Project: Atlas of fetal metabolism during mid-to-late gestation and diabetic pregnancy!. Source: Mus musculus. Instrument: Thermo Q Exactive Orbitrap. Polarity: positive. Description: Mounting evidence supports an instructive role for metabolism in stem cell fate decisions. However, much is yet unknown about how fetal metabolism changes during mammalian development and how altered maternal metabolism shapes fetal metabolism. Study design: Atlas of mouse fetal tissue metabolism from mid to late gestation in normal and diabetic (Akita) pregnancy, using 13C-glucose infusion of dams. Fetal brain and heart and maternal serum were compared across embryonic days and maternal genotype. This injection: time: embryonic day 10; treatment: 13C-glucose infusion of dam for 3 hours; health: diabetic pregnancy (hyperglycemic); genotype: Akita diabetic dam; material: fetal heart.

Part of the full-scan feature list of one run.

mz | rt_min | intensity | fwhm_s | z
692.786 | 16.08 | 5.5e4 | 13 | -
502.813 | 16.08 | 4.1e4 | 16 | -
714.769 | 16.08 | 3.6e4 | 17 | -
630.788 | 16.08 | 3.5e4 | 27 | -
546.803 | 16.08 | 3.4e4 | 17 | -
144.915 | 16.08 | 2.1e4 | 21 | -
144.882 | 16.13 | 1.2e5 | 17 | -
224.913 | 16.13 | 9.3e4 | 37 | -
144.948 | 16.13 | 8.2e4 | 10 | -
832.762 | 16.13 | 6.2e4 | 13 | -
748.779 | 16.13 | 6.2e4 | 27 | -
230.908 | 16.13 | 6.1e4 | 20 | -
686.779 | 16.13 | 6.1e4 | 17 | -
258.937 | 16.13 | 5.1e4 | 44 | -
144.903 | 16.13 | 4.6e4 | 21 | -
916.743 | 16.13 | 4.1e4 | 10 | -
810.780 | 16.13 | 3.5e4 | 13 | -
770.760 | 16.13 | 3.1e4 | 13 | -
144.940 | 16.13 | 3.0e4 | 27 | -
358.854 | 16.13 | 3.0e4 | 17 | -
656.807 | 16.13 | 2.0e4 | 43 | -
482.857 | 16.13 | 1.8e4 | 13 | -
270.901 | 16.13 | 1.6e4 | 21 | -
350.849 | 16.19 | 2.7e5 | 24 | -
412.849 | 16.19 | 2.2e5 | 24 | -
558.832 | 16.19 | 2.2e5 | 21 | 1
372.830 | 16.19 | 1.5e5 | 24 | -
390.867 | 16.19 | 1.2e5 | 20 | -
580.814 | 16.19 | 1.2e5 | 24 | -
474.850 | 16.19 | 1.1e5 | 21 | -
496.831 | 16.19 | 9.4e4 | 24 | -
434.831 | 16.19 | 9.3e4 | 24 | -
664.797 | 16.19 | 9.2e4 | 21 | -
412.823 | 16.19 | 8.4e4 | 20 | -
518.813 | 16.19 | 7.9e4 | 24 | -
284.877 | 16.19 | 7.3e4 | 20 | -
642.815 | 16.19 | 7.3e4 | 21 | -
726.796 | 16.19 | 6.1e4 | 21 | -
456.813 | 16.19 | 5.9e4 | 24 | -
308.857 | 16.19 | 5.8e4 | 20 | -
478.795 | 16.19 | 5.5e4 | 27 | -
602.796 | 16.19 | 5.0e4 | 24 | -
540.796 | 16.19 | 3.9e4 | 13 | -
352.846 | 16.19 | 3.8e4 | 20 | -
742.770 | 16.19 | 3.3e4 | 21 | -
414.847 | 16.19 | 3.2e4 | 24 | -
708.761 | 16.19 | 2.9e4 | 17 | -
848.736 | 16.19 | 2.8e4 | 24 | -
786.734 | 16.19 | 2.7e4 | 24 | -
184.894 | 16.19 | 2.6e4 | 24 | -
160.847 | 16.19 | 2.5e4 | 17 | -
624.778 | 16.19 | 2.4e4 | 31 | -
562.777 | 16.19 | 2.1e4 | 17 | -
374.828 | 16.19 | 2.1e4 | 24 | -
840.748 | 16.19 | 1.5e4 | 24 | -
500.870 | 16.19 | 1.3e4 | 24 | -
244.884 | 16.25 | 2.5e5 | 20 | -
306.885 | 16.25 | 2.2e5 | 20 | -
202.892 | 16.25 | 2.1e5 | 24 | -
344.840 | 16.25 | 1.5e5 | 21 | -
80.955 | 16.25 | 1.5e5 | 27 | -
322.833 | 16.25 | 1.1e5 | 21 | -
574.806 | 16.25 | 1.1e5 | 24 | -
366.823 | 16.25 | 1.0e5 | 20 | -
428.823 | 16.25 | 8.8e4 | 24 | -
596.788 | 16.25 | 8.0e4 | 24 | -
284.838 | 16.25 | 6.8e4 | 17 | -
680.771 | 16.25 | 6.3e4 | 21 | -
79.991 | 16.25 | 6.2e4 | 27 | -
330.864 | 16.25 | 5.8e4 | 17 | -
490.824 | 16.25 | 5.3e4 | 17 | -
388.804 | 16.25 | 4.8e4 | 21 | -
512.806 | 16.25 | 4.7e4 | 21 | -
764.752 | 16.25 | 4.7e4 | 24 | -
406.841 | 16.25 | 4.3e4 | 17 | -
658.788 | 16.25 | 4.1e4 | 21 | -
308.884 | 16.25 | 4.1e4 | 36 | -
124.944 | 16.25 | 4.1e4 | 24 | -
246.882 | 16.25 | 4.0e4 | 20 | -
702.752 | 16.25 | 4.0e4 | 24 | -
450.805 | 16.25 | 3.7e4 | 21 | -
612.762 | 16.25 | 3.7e4 | 17 | -
534.787 | 16.25 | 3.5e4 | 21 | -
428.798 | 16.25 | 3.5e4 | 21 | -
346.839 | 16.25 | 3.5e4 | 21 | -
262.856 | 16.25 | 3.2e4 | 14 | -
618.770 | 16.25 | 2.9e4 | 24 | -
430.821 | 16.25 | 2.9e4 | 14 | -
494.769 | 16.25 | 2.7e4 | 24 | -
164.898 | 16.25 | 2.5e4 | 21 | -
472.788 | 16.25 | 2.4e4 | 21 | -
184.986 | 16.25 | 2.2e4 | 30 | -
222.902 | 16.25 | 2.2e4 | 21 | -
144.905 | 16.25 | 2.1e4 | 27 | -
368.821 | 16.25 | 2.0e4 | 17 | -
556.769 | 16.25 | 2.0e4 | 17 | -
582.813 | 16.25 | 1.9e4 | 21 | -
198.923 | 16.25 | 1.9e4 | 49 | -
646.761 | 16.25 | 1.9e4 | 38 | -
674.761 | 16.25 | 1.8e4 | 14 | -
